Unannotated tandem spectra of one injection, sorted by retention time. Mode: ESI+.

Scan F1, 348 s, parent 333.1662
331.189 / 8, 331.127 / 6, 330.923 / 5, 289.216 / 4, 257.208 / 4, 255.915 / 6, 254.222 / 29, 253.266 / 6, 253.214 / 100, 246.229 / 6, 209.093 / 6, 197.100 / 8, 149.061 / 7, 133.087 / 5

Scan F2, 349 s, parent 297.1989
297.200 / 100, 285.060 / 16, 275.146 / 12, 267.105 / 11, 261.217 / 18, 163.111 / 20, 95.048 / 13

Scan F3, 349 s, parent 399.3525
399.357 / 35, 297.296 / 26, 296.294 / 100

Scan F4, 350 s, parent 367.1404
367.141 / 100, 349.137 / 11, 326.861 / 11, 323.210 / 18, 305.191 / 13, 289.219 / 12, 287.188 / 49, 269.176 / 39, 261.170 / 44, 259.158 / 21, 243.167 / 19, 241.150 / 11, 225.151 / 34, 223.141 / 17

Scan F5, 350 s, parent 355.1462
355.149 / 100, 353.228 / 3, 353.195 / 4, 335.176 / 5, 299.161 / 3, 296.293 / 17, 261.230 / 4, 190.958 / 9, 163.131 / 4, 155.142 / 4, 154.931 / 6, 142.936 / 9, 136.915 / 3, 131.007 / 6

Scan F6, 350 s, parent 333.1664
331.340 / 17, 331.192 / 8, 304.233 / 7, 267.048 / 10, 254.217 / 9, 253.209 / 100, 225.146 / 9, 140.068 / 6

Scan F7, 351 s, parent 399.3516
399.357 / 25, 297.295 / 22, 296.294 / 100

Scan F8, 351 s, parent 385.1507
368.155 / 17, 367.322 / 12, 367.146 / 100, 349.133 / 13, 323.214 / 12, 305.200 / 20, 288.192 / 17, 287.187 / 48, 269.177 / 29, 261.174 / 25, 259.159 / 11, 243.162 / 44, 241.145 / 18, 225.153 / 11

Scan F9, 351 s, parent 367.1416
367.146 / 100, 349.140 / 17, 329.210 / 12, 305.198 / 45, 289.227 / 17, 288.192 / 18, 287.187 / 44, 279.178 / 18, 269.179 / 12, 261.174 / 23, 260.161 / 9, 243.160 / 22, 242.041 / 10, 241.152 / 13

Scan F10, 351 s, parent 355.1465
355.150 / 100, 342.840 / 6, 320.153 / 5, 317.165 / 4, 314.180 / 1, 311.179 / 4, 311.148 / 4, 308.290 / 5, 296.295 / 53, 203.136 / 5, 172.942 / 4, 142.941 / 5, 136.919 / 4

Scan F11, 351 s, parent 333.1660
331.333 / 6, 331.199 / 13, 316.168 / 6, 314.179 / 9, 294.900 / 5, 287.166 / 9, 269.918 / 8, 262.869 / 6, 254.220 / 8, 253.213 / 100, 233.072 / 6, 157.103 / 9, 133.088 / 6, 103.091 / 9

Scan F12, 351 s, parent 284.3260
271.877 / 74, 264.902 / 88, 257.136 / 75, 252.090 / 100, 231.888 / 90, 169.048 / 20

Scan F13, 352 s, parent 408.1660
406.008 / 31, 393.194 / 27, 389.313 / 32, 386.162 / 39, 385.163 / 100, 384.126 / 37, 370.879 / 34, 369.148 / 31, 367.147 / 30, 334.348 / 25, 279.921 / 31, 269.180 / 27, 171.030 / 30, 117.995 / 25

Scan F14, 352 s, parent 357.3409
357.346 / 100, 355.148 / 4, 348.891 / 5, 333.715 / 4, 320.879 / 5, 311.126 / 4, 308.873 / 6, 297.299 / 15, 296.295 / 85, 263.079 / 4, 246.908 / 4, 232.119 / 4, 158.029 / 5, 148.063 / 6

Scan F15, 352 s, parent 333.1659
331.300 / 13, 331.197 / 12, 290.895 / 20, 273.128 / 11, 273.009 / 16, 264.961 / 15, 254.230 / 15, 253.210 / 100, 236.087 / 16, 233.153 / 18, 226.102 / 18, 223.034 / 16, 159.998 / 17, 119.084 / 16

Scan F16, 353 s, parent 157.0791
157.081 / 100, 143.078 / 15, 133.980 / 6, 124.975 / 21, 115.967 / 32, 101.059 / 31

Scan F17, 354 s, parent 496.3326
496.338 / 100, 479.928 / 9, 477.964 / 5, 390.339 / 5, 375.883 / 4, 361.712 / 6, 338.894 / 5, 329.884 / 7, 258.124 / 5, 228.132 / 5, 184.074 / 36, 166.050 / 7, 104.106 / 12, 97.066 / 6

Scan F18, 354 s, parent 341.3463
341.351 / 76, 320.879 / 9, 317.096 / 5, 307.108 / 6, 297.294 / 21, 296.292 / 100, 294.280 / 6, 264.904 / 6, 240.879 / 8, 235.194 / 6, 212.137 / 6, 206.878 / 10, 163.074 / 6, 105.030 / 6

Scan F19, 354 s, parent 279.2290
271.042 / 39, 253.909 / 54, 249.945 / 51, 231.927 / 68, 201.129 / 41, 194.910 / 46, 191.138 / 74, 184.071 / 51, 175.932 / 43, 151.113 / 43, 137.138 / 40, 133.104 / 48, 123.119 / 99, 95.089 / 100

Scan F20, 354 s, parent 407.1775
405.162 / 56, 386.881 / 47, 370.877 / 62, 369.875 / 39, 366.784 / 39, 364.998 / 39, 357.660 / 47, 351.138 / 100, 334.846 / 41, 330.197 / 43, 305.192 / 39, 292.902 / 40, 285.026 / 40, 269.180 / 40

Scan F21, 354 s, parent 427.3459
427.349 / 49, 425.248 / 10, 406.731 / 11, 395.175 / 10, 384.877 / 10, 329.888 / 11, 323.881 / 10, 311.871 / 9, 309.298 / 14, 308.293 / 100, 294.902 / 11, 269.211 / 11, 239.079 / 9, 149.056 / 9

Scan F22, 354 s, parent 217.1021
217.102 / 100, 167.929 / 10, 166.026 / 15, 143.085 / 18

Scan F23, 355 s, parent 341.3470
341.352 / 100, 339.177 / 3, 330.911 / 2, 297.297 / 10, 296.292 / 35, 294.859 / 3, 294.272 / 2, 293.862 / 3, 281.068 / 3, 253.077 / 2, 239.235 / 3, 230.929 / 3, 197.025 / 3, 163.073 / 16

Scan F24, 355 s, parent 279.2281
277.230 / 52, 269.930 / 68, 253.966 / 72, 243.207 / 47, 242.919 / 53, 210.155 / 44, 188.150 / 51, 167.105 / 58, 159.113 / 53, 153.126 / 48, 123.142 / 54, 109.101 / 100, 96.089 / 71, 95.084 / 47

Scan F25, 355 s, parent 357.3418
357.347 / 100, 341.111 / 7, 338.899 / 16, 338.867 / 11, 337.226 / 8, 335.739 / 10, 326.864 / 12, 310.141 / 13, 308.146 / 8, 297.299 / 54, 296.291 / 94, 281.080 / 8, 210.140 / 12, 150.055 / 11

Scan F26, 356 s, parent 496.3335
480.266 / 34, 478.316 / 31, 454.340 / 32, 438.266 / 24, 420.346 / 43, 398.860 / 26, 377.137 / 24, 338.840 / 33, 320.867 / 32, 279.122 / 28, 262.128 / 26, 224.108 / 31, 184.073 / 100, 104.108 / 27

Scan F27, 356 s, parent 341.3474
341.352 / 100, 339.396 / 4, 339.263 / 5, 327.215 / 3, 318.093 / 3, 297.296 / 4, 296.293 / 63, 294.210 / 2, 241.133 / 2, 208.961 / 3, 204.066 / 2, 203.179 / 2, 166.139 / 2, 163.075 / 4

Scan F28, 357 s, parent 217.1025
217.104 / 100, 174.974 / 11

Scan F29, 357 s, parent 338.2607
338.262 / 100, 328.385 / 41, 322.894 / 20, 318.160 / 24, 313.073 / 21, 310.923 / 24, 306.881 / 32, 296.293 / 99, 284.193 / 27, 269.947 / 21, 264.871 / 28, 214.076 / 23, 203.112 / 19, 195.120 / 26

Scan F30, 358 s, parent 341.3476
341.350 / 88, 339.279 / 3, 339.226 / 2, 331.881 / 5, 297.301 / 8, 296.292 / 100, 272.921 / 2, 121.098 / 3

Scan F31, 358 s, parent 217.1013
217.104 / 100, 189.976 / 10, 179.968 / 10, 97.066 / 7

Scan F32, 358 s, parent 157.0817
157.081 / 100, 133.981 / 23, 120.978 / 19, 102.091 / 16

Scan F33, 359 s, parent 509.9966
508.012 / 50, 507.500 / 63, 502.390 / 39, 498.497 / 100, 480.493 / 45, 467.233 / 39, 465.826 / 46, 453.949 / 40, 399.010 / 42, 379.918 / 52, 321.121 / 39, 261.171 / 41, 232.932 / 38, 194.091 / 42

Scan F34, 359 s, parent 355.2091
329.199 / 6, 317.862 / 6, 276.263 / 10, 275.257 / 12, 265.840 / 6, 243.204 / 9, 187.024 / 8, 153.084 / 5, 137.098 / 5, 124.989 / 5, 108.072 / 5, 107.069 / 100, 89.063 / 9, 83.084 / 5

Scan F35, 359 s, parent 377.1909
375.236 / 7, 366.035 / 8, 359.192 / 6, 349.210 / 12, 333.170 / 6, 307.100 / 7, 298.243 / 46, 297.367 / 9, 297.240 / 100, 261.872 / 10, 242.118 / 8, 233.099 / 6, 168.079 / 8, 123.124 / 6

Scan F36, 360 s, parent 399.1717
399.177 / 100, 397.418 / 4, 381.153 / 4, 366.996 / 4, 342.873 / 4, 341.276 / 3, 339.872 / 3, 306.894 / 5, 305.198 / 3, 298.297 / 3, 296.291 / 3, 270.104 / 5, 243.171 / 3, 107.069 / 5

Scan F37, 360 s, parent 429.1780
413.170 / 8, 412.171 / 41, 411.168 / 100, 393.164 / 21, 349.227 / 10, 331.215 / 36, 321.672 / 5, 308.909 / 6, 287.189 / 8, 263.205 / 5, 261.172 / 9, 243.159 / 16, 222.126 / 6, 132.059 / 7

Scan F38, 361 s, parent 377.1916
377.193 / 11, 369.866 / 3, 359.275 / 2, 358.166 / 2, 299.216 / 2, 298.245 / 17, 297.239 / 100, 258.897 / 4, 160.946 / 3, 150.135 / 3, 99.984 / 2

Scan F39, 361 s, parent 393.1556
390.712 / 33, 377.200 / 48, 364.991 / 25, 349.878 / 44, 339.157 / 28, 331.223 / 59, 315.237 / 35, 295.824 / 26, 270.194 / 25, 261.175 / 75, 243.159 / 100, 241.142 / 33, 238.938 / 31, 141.044 / 32

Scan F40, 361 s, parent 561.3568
561.363 / 100, 559.384 / 14, 441.897 / 11, 414.881 / 8, 340.251 / 8, 309.276 / 18, 303.257 / 8, 253.208 / 11, 173.159 / 9, 151.095 / 9, 147.102 / 9, 117.087 / 14, 90.063 / 8, 89.057 / 13

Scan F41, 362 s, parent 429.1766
429.180 / 40, 413.181 / 13, 412.176 / 35, 411.171 / 100, 393.440 / 8, 393.162 / 33, 366.172 / 7, 344.007 / 11, 331.217 / 34, 287.189 / 7, 261.155 / 7, 255.098 / 7, 243.163 / 22, 157.111 / 7

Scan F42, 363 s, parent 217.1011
213.077 / 89, 188.971 / 54, 181.053 / 47, 163.146 / 53, 105.028 / 100, 95.081 / 88

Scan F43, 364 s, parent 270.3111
270.314 / 100, 261.060 / 2, 260.920 / 2, 254.277 / 2, 253.963 / 2, 252.235 / 2, 227.956 / 1, 195.139 / 1, 163.073 / 3, 151.979 / 1, 123.115 / 4

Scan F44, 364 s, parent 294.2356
294.239 / 100, 276.931 / 9, 274.878 / 7, 273.912 / 6, 272.916 / 9, 271.925 / 8, 264.074 / 13, 263.913 / 10, 261.119 / 11, 260.915 / 10, 241.009 / 9, 232.100 / 11, 215.886 / 11, 203.105 / 17

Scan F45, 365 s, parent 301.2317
284.229 / 23, 283.227 / 31, 281.874 / 20, 269.156 / 16, 264.877 / 19, 228.196 / 24, 227.202 / 19, 209.192 / 100, 191.181 / 29, 172.132 / 16, 149.129 / 15, 121.096 / 24, 113.091 / 25, 109.102 / 45

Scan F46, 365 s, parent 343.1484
341.347 / 17, 297.298 / 26, 296.291 / 25, 249.261 / 14, 245.868 / 18, 225.201 / 3, 191.174 / 13, 171.114 / 7, 163.110 / 14, 163.073 / 100, 138.820 / 7, 121.102 / 10, 105.036 / 35, 95.088 / 13

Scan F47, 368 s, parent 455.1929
455.199 / 72, 439.186 / 16, 438.190 / 38, 437.191 / 100, 376.240 / 12, 375.242 / 29, 373.186 / 8, 357.222 / 12, 305.201 / 8, 287.183 / 8, 269.178 / 8, 243.163 / 8, 231.090 / 7, 225.154 / 11

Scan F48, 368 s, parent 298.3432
296.193 / 54, 287.198 / 74, 279.273 / 75, 267.058 / 58, 265.071 / 100, 259.155 / 28, 256.052 / 74, 246.038 / 65, 225.170 / 29, 225.110 / 76, 223.142 / 100, 214.243 / 51, 145.099 / 68

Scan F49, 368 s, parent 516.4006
516.404 / 100, 513.960 / 11, 507.989 / 12, 507.479 / 13, 479.151 / 10, 467.815 / 12, 456.386 / 18, 437.186 / 19, 368.911 / 12, 355.116 / 14, 341.187 / 11, 319.936 / 14, 181.118 / 16, 137.126 / 12

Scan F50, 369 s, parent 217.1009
217.104 / 100, 200.921 / 23, 179.222 / 5, 115.975 / 7

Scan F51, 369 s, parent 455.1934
438.200 / 17, 437.188 / 100, 387.856 / 8, 375.233 / 18, 357.230 / 21, 349.229 / 11, 302.866 / 8, 287.183 / 10, 269.181 / 10, 261.206 / 8, 261.175 / 13, 243.162 / 15, 225.151 / 10, 145.089 / 8

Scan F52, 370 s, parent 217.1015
217.105 / 100, 174.975 / 12, 134.012 / 14

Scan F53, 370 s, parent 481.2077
481.214 / 100, 420.265 / 3, 419.267 / 10, 419.168 / 3, 402.258 / 3, 401.259 / 14, 375.237 / 7, 357.239 / 4, 331.215 / 3, 305.199 / 3, 287.195 / 3, 261.172 / 3, 243.161 / 12, 225.152 / 5

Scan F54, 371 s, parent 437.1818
437.188 / 100, 421.218 / 6, 420.178 / 26, 419.176 / 32, 401.170 / 11, 375.234 / 8, 331.217 / 7, 313.211 / 6, 305.201 / 6, 297.173 / 5, 261.170 / 9, 243.165 / 5, 241.150 / 8, 223.144 / 5

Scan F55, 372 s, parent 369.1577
369.162 / 100, 367.193 / 16, 352.151 / 12, 351.153 / 9, 348.692 / 13, 347.073 / 17, 337.666 / 10, 333.141 / 26, 290.198 / 10, 208.960 / 32, 191.953 / 10, 190.954 / 42, 172.943 / 29, 154.931 / 22

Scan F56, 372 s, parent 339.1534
339.158 / 100, 337.103 / 22, 323.867 / 13, 296.315 / 11, 296.290 / 10, 281.262 / 13, 267.078 / 12, 266.253 / 11, 263.873 / 16, 231.052 / 10, 196.085 / 17, 192.875 / 17, 160.944 / 13, 142.939 / 19

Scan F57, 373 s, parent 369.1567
369.161 / 100, 353.307 / 16, 352.997 / 11, 351.149 / 13, 308.855 / 11, 262.149 / 10, 243.177 / 10, 217.159 / 13, 198.114 / 13, 192.870 / 11, 190.956 / 24, 172.942 / 19, 136.918 / 26, 132.979 / 18

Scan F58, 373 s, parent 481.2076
481.212 / 100, 419.269 / 12, 401.258 / 8, 375.237 / 7, 357.232 / 6, 332.218 / 5, 331.212 / 10, 305.186 / 5, 287.189 / 4, 261.174 / 4, 259.158 / 7, 243.163 / 7, 225.151 / 7, 189.047 / 6

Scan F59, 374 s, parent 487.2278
487.233 / 100, 485.203 / 5, 430.341 / 5, 407.342 / 15, 373.179 / 5, 301.275 / 9, 292.894 / 6, 267.023 / 6, 251.158 / 6, 228.214 / 5, 213.100 / 5, 142.937 / 11, 134.091 / 5, 109.101 / 7

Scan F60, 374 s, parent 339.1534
339.157 / 100, 337.193 / 11, 337.102 / 24, 337.027 / 8, 321.292 / 10, 319.896 / 13, 312.130 / 6, 309.171 / 6, 247.059 / 9, 235.039 / 6, 227.053 / 11, 119.083 / 3

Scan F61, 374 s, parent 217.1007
206.982 / 100, 193.977 / 53, 118.002 / 56

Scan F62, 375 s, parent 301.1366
301.141 / 100, 296.897 / 4, 285.244 / 5, 284.183 / 6, 270.923 / 7, 264.257 / 2, 264.207 / 5, 246.149 / 4, 239.152 / 6, 200.156 / 2, 179.147 / 5, 154.016 / 8, 95.082 / 8, 83.084 / 7

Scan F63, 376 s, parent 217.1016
217.102 / 100, 201.189 / 8, 194.946 / 9, 168.083 / 11

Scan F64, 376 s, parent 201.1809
201.181 / 100, 196.972 / 12, 184.987 / 11, 179.977 / 10, 161.967 / 12, 161.077 / 10, 137.962 / 6, 135.104 / 13, 131.104 / 13, 129.089 / 10, 109.102 / 15, 89.066 / 16, 83.086 / 12

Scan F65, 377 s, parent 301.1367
301.136 / 100, 299.346 / 7, 299.280 / 9, 299.157 / 21, 299.063 / 13, 284.829 / 7, 283.345 / 7, 283.177 / 19, 283.067 / 3, 275.166 / 13, 260.904 / 16, 259.171 / 3

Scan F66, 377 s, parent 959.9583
959.966 / 100, 771.474 / 27, 728.014 / 24, 639.008 / 27, 567.780 / 27, 493.212 / 24, 413.214 / 45, 393.138 / 30, 376.210 / 26, 371.784 / 27, 369.169 / 27, 361.200 / 30, 269.159 / 24, 153.084 / 25

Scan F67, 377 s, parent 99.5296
99.531 / 100, 97.029 / 25, 90.524 / 22, 88.023 / 30, 79.195 / 10, 79.045 / 16

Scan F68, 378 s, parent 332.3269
332.330 / 100, 330.236 / 6, 330.207 / 5, 324.873 / 4, 313.204 / 4, 310.917 / 7, 278.089 / 4, 260.123 / 4, 240.269 / 4, 236.869 / 5, 227.201 / 8, 203.017 / 4, 99.061 / 4, 91.057 / 7

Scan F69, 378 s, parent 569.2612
569.265 / 100, 566.653 / 4, 558.312 / 3, 553.425 / 4, 553.390 / 4, 490.306 / 5, 489.313 / 21, 428.230 / 3, 287.182 / 4, 251.076 / 5, 233.064 / 8, 227.200 / 12, 207.048 / 5, 177.112 / 8

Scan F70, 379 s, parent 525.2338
510.381 / 16, 509.371 / 23, 502.603 / 14, 445.281 / 57, 419.260 / 20, 402.268 / 24, 401.258 / 21, 359.268 / 16, 357.230 / 15, 261.178 / 16, 251.079 / 22, 233.067 / 15, 228.202 / 23, 227.198 / 100

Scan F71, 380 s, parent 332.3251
332.329 / 100, 314.200 / 6, 257.189 / 7, 254.867 / 8, 241.275 / 5, 240.897 / 5, 240.271 / 17, 233.072 / 6, 157.081 / 8, 140.054 / 2, 91.053 / 21

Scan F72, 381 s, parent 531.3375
519.014 / 19, 510.986 / 18, 458.943 / 15, 453.356 / 23, 451.364 / 100, 411.308 / 20, 386.161 / 15, 369.837 / 17, 366.174 / 17, 283.173 / 20, 250.191 / 23, 177.106 / 19, 144.091 / 22, 133.085 / 40

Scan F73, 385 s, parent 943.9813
941.592 / 72, 940.564 / 100, 940.201 / 50, 938.426 / 44, 895.312 / 46, 542.803 / 46, 413.156 / 48, 333.168 / 47, 282.226 / 47, 281.247 / 58, 277.196 / 55, 253.075 / 47, 229.153 / 64, 177.107 / 81

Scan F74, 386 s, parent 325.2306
325.234 / 100, 304.164 / 6, 301.167 / 6, 281.094 / 11, 277.150 / 7, 189.097 / 2, 131.109 / 7

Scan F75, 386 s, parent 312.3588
312.361 / 100, 310.340 / 6, 301.172 / 7, 295.051 / 4, 265.912 / 5, 233.138 / 7, 228.264 / 6, 156.052 / 10, 121.100 / 6, 118.091 / 7

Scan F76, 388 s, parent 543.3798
543.385 / 100, 399.852 / 6, 368.878 / 6, 316.146 / 6, 305.208 / 6, 305.159 / 6, 263.077 / 6, 255.234 / 6, 221.134 / 17, 210.113 / 8, 177.110 / 15, 145.094 / 6, 133.085 / 18, 89.059 / 14

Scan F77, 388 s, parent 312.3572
310.343 / 100, 310.309 / 26, 299.102 / 28, 292.955 / 55, 243.933 / 38, 205.189 / 30, 180.003 / 32, 157.087 / 7

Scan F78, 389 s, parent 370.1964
360.026 / 5, 327.874 / 5, 310.164 / 5, 287.358 / 5, 268.096 / 12, 236.069 / 5, 211.061 / 6, 175.933 / 5, 167.032 / 17, 161.043 / 5, 149.024 / 100, 132.064 / 6, 107.073 / 12, 86.102 / 5

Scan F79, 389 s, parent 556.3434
556.348 / 100, 553.338 / 22, 494.282 / 15, 438.256 / 16, 397.267 / 13, 353.211 / 17, 267.224 / 23, 210.108 / 17, 208.985 / 18, 207.053 / 15, 199.098 / 15, 156.104 / 13, 124.116 / 15, 109.102 / 16

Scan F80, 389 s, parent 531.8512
529.826 / 59, 529.349 / 69, 460.992 / 49, 453.353 / 52, 442.493 / 48, 405.887 / 48, 365.810 / 56, 289.156 / 54, 267.228 / 50, 254.154 / 44, 177.112 / 63, 133.083 / 100, 99.115 / 55, 93.070 / 58

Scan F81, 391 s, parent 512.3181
512.326 / 100, 510.255 / 16, 507.498 / 23, 454.953 / 12, 394.019 / 12, 363.112 / 17, 350.699 / 12, 325.179 / 12, 289.912 / 13, 255.233 / 17, 232.129 / 12, 174.071 / 13, 105.071 / 14, 97.100 / 12

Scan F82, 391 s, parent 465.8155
463.733 / 38, 457.809 / 39, 457.311 / 49, 413.298 / 38, 369.375 / 35, 343.371 / 34, 338.892 / 39, 333.186 / 37, 332.184 / 37, 231.108 / 35, 177.109 / 50, 169.201 / 48, 134.079 / 33, 133.088 / 100

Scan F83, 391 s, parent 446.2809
446.285 / 100, 444.279 / 5, 443.795 / 9, 443.781 / 9, 435.296 / 6, 420.331 / 5, 339.703 / 5, 289.158 / 5, 205.089 / 5, 192.175 / 5, 177.114 / 10, 133.084 / 9, 113.126 / 5, 85.101 / 6

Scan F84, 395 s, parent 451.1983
448.849 / 7, 442.987 / 8, 434.190 / 15, 433.189 / 100, 415.137 / 8, 389.250 / 10, 379.159 / 7, 378.430 / 8, 345.232 / 7, 321.040 / 7, 320.166 / 8, 293.196 / 10, 255.230 / 8, 109.063 / 9

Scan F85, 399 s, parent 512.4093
512.417 / 70, 509.967 / 56, 507.996 / 35, 496.394 / 31, 495.459 / 23, 495.391 / 100, 492.442 / 19, 477.285 / 19, 473.814 / 18, 455.452 / 18, 451.485 / 31, 305.127 / 25, 197.089 / 25, 137.064 / 24

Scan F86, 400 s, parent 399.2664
399.270 / 100, 397.196 / 4, 382.265 / 5, 370.225 / 6, 340.248 / 4, 337.072 / 4, 331.219 / 4, 328.918 / 7, 326.258 / 4, 299.900 / 6, 283.237 / 8, 273.172 / 5, 262.923 / 5, 107.085 / 7

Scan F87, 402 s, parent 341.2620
341.265 / 100, 339.277 / 12, 339.243 / 12, 330.890 / 13, 326.186 / 13, 326.129 / 15, 323.273 / 12, 296.289 / 4, 261.924 / 10, 246.033 / 16, 243.225 / 8, 217.069 / 7, 199.222 / 15, 85.104 / 23

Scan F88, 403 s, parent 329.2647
329.260 / 77, 327.375 / 21, 312.257 / 34, 311.256 / 29, 310.080 / 29, 306.900 / 22, 255.232 / 50, 237.218 / 100, 219.214 / 38, 165.087 / 24, 149.131 / 57, 131.087 / 29, 125.093 / 29, 111.114 / 27

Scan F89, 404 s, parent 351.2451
351.250 / 100, 349.281 / 3, 349.219 / 2, 331.303 / 5, 330.191 / 2, 315.153 / 2, 305.172 / 2, 291.082 / 2, 275.187 / 2, 271.918 / 2, 261.088 / 3, 227.052 / 2, 203.019 / 2, 85.102 / 3

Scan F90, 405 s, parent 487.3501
451.316 / 70, 438.127 / 65, 411.059 / 80, 343.862 / 94, 327.203 / 69, 311.882 / 73, 255.235 / 83, 233.152 / 72, 209.051 / 71, 207.038 / 61, 184.073 / 69, 157.086 / 100, 123.118 / 68, 111.045 / 74

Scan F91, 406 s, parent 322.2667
303.181 / 59, 277.111 / 81, 225.210 / 27, 223.928 / 100

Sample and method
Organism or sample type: Homo sapiens
Instrument: maXis
Material: facial skin swab
Clinical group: healthy
Extract: ethanol-water 1:1
Method: C18 reverse phase, ESI positive, maXis
Dataset: Shiseido skin samples
Tags: skin, beauty products
